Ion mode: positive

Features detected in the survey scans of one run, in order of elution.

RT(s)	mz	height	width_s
24	541.300	2.5e3	2
24	315.058	2.4e3	2
24	173.092	2.3e3	2
24	192.032	4.1e3	2
24	316.998	3.8e3	6
24	223.965	3.0e3	8
25	193.931	4.7e3	7
25	161.982	4.0e3	5
25	179.991	2.6e3	9
25	207.986	2.5e3	8
25	202.039	4.9e3	3
25	172.957	3.9e3	6
25	131.930	3.0e3	6
25	254.011	2.1e3	2
25	204.998	6.8e3	6
25	163.973	2.6e3	3
26	249.046	2.0e3	6
26	236.073	1.2e4	8
26	169.038	5.7e3	4
26	130.526	2.7e3	7
26	233.915	2.1e3	8
26	261.911	2.0e3	6
26	218.154	4.6e3	7
26	112.007	2.5e3	7
26	139.531	2.3e3	8
27	218.983	6.2e3	7
27	156.043	1.0e4	7
28	266.892	2.3e3	7
28	307.914	2.2e3	5
28	232.016	3.0e3	3
29	236.995	2.9e3	4
29	232.013	2.6e3	3
29	216.089	2.0e3	2
29	112.979	2.8e3	7
30	261.061	9.6e3	3
30	325.925	2.4e3	5
30	123.040	5.3e3	7
30	255.945	4.3e3	6
30	182.989	2.3e3	5
30	140.068	6.0e3	7
30	255.003	3.7e3	5
30	220.026	3.6e3	5
30	108.537	2.9e3	7
30	151.036	2.4e3	9
30	200.998	2.1e3	5
30	289.928	2.1e3	4
31	187.058	6.3e3	5
31	257.979	3.9e3	4
31	290.946	2.6e3	5
31	171.994	2.1e3	6
31	146.028	4.9e3	4
31	192.033	3.3e3	2
31	646.035	2.7e3	8
31	231.911	7.7e3	1
31	88.023	6.9e3	1
31	77.038	6.8e3	2
31	280.098	6.4e3	1
31	100.113	6.2e3	2
32	160.132	1.1e4	2
32	182.985	2.5e3	7
32	357.076	2.2e3	2
32	315.051	2.0e3	2
32	202.039	7.0e3	2
32	136.062	5.3e3	2
32	317.979	2.4e3	1
32	434.120	2.9e3	2
33	361.184	9.6e3	2
33	113.034	9.3e3	1
33	515.144	8.0e3	2
33	327.067	7.9e3	2
33	112.050	7.1e3	2
33	186.111	5.9e3	1
33	596.171	5.7e3	2
33	362.010	4.5e3	2
33	324.058	4.2e3	3
33	346.034	3.0e3	3
33	192.159	5.0e3	2
33	368.988	2.9e3	2
33	353.016	2.4e3	3
33	124.039	2.2e3	1
33	177.025	2.0e3	5
33	96.960	1.9e3	99
33	203.520	1.9e3	3
33	265.023	1.2e4	4
33	234.028	1.1e4	2
33	309.049	8.7e3	3
33	136.023	8.0e3	2
33	119.018	5.4e3	1
33	154.034	5.0e3	3
33	173.009	3.7e3	2
33	459.011	3.5e3	2
33	408.973	3.1e3	2
33	249.042	2.4e3	3
33	316.990	2.3e3	4
33	294.015	2.1e3	2
33	189.023	2.0e3	3
33	180.541	2.0e3	2
33	520.986	2.0e3	2
33	146.995	2.0e3	2
34	297.014	1.2e4	2
34	110.974	1.0e4	3
34	252.988	1.0e4	2
34	203.038	9.6e3	5
34	226.961	9.4e3	3
34	154.989	8.0e3	147
34	206.033	7.7e3	3
34	393.001	7.2e3	3
34	424.993	6.2e3	2
34	167.511	5.6e3	2
34	315.025	5.2e3	2
34	266.020	4.9e3	2
34	365.007	4.4e3	2
34	377.024	3.8e3	3
34	343.019	3.6e3	2
34	318.998	3.5e3	3
34	172.046	3.3e3	2
34	312.025	2.8e3	2
34	270.996	2.6e3	2
34	387.045	2.4e3	2
34	316.984	2.4e3	2
34	443.001	2.3e3	2
34	380.968	2.1e3	2
34	395.032	2.0e3	2
34	211.037	1.9e3	2
34	145.048	6.6e3	2
34	158.504	5.9e3	3
34	231.082	3.8e3	3
34	262.063	3.8e3	3
34	320.980	3.1e3	3
34	191.982	2.7e3	3
34	174.001	2.5e3	2
34	183.006	2.4e3	2
34	354.937	2.1e3	3
34	406.037	2.0e3	3
34	414.984	1.9e3	2
34	339.008	2.2e3	2
34	180.034	2.0e3	2
34	302.969	1.0e4	3
34	362.002	4.2e3	2
34	96.043	2.2e3	2
35	135.027	2.2e3	2
35	258.946	6.2e3	6
36	324.047	4.9e3	2
36	317.979	3.5e3	5
36	311.031	2.4e3	2
36	394.984	2.0e3	3
36	193.002	1.1e4	4
36	205.020	9.0e3	3
36	295.064	7.8e3	3
36	272.967	6.4e3	3
36	258.943	6.3e3	4
36	117.518	5.3e3	3
36	236.973	4.8e3	2
36	357.036	4.5e3	2
36	374.026	4.2e3	2
36	239.006	3.9e3	3
36	408.997	3.0e3	3
36	297.022	2.4e3	2
36	126.523	2.3e3	3
36	120.018	2.2e3	3
36	104.107	5.5e3	7
37	130.017	2.9e3	2
38	202.011	2.6e3	3
39	229.155	8.3e3	2
39	218.980	2.6e3	6
39	112.978	2.9e3	13
39	257.979	5.1e3	2
39	255.945	4.7e3	3
39	126.989	2.2e3	8
40	236.073	1.2e4	5
40	405.207	8.5e3	3
41	282.119	5.6e3	4
41	273.041	4.4e3	3
41	158.154	3.7e3	3
41	278.020	2.2e3	3
41	130.050	8.5e3	4
41	136.013	6.1e3	2
42	232.013	3.4e3	3
42	320.945	3.2e3	4
42	227.035	3.1e3	3
42	296.032	3.0e3	4
42	223.029	2.9e3	5
42	250.025	2.9e3	3
42	257.063	2.0e3	3
42	241.156	5.6e3	5
43	262.060	2.6e3	3
43	255.000	4.2e3	5
44	182.985	2.6e3	15
44	255.942	6.3e3	8
44	165.047	3.3e3	14
44	218.974	2.6e3	6
44	247.044	2.6e3	8
44	216.089	2.4e3	4
44	279.907	2.3e3	10
45	357.077	2.8e3	9
45	255.945	6.5e3	3
45	274.965	3.1e3	10
45	272.933	2.9e3	2
46	216.083	2.5e3	3
46	118.122	6.1e3	20
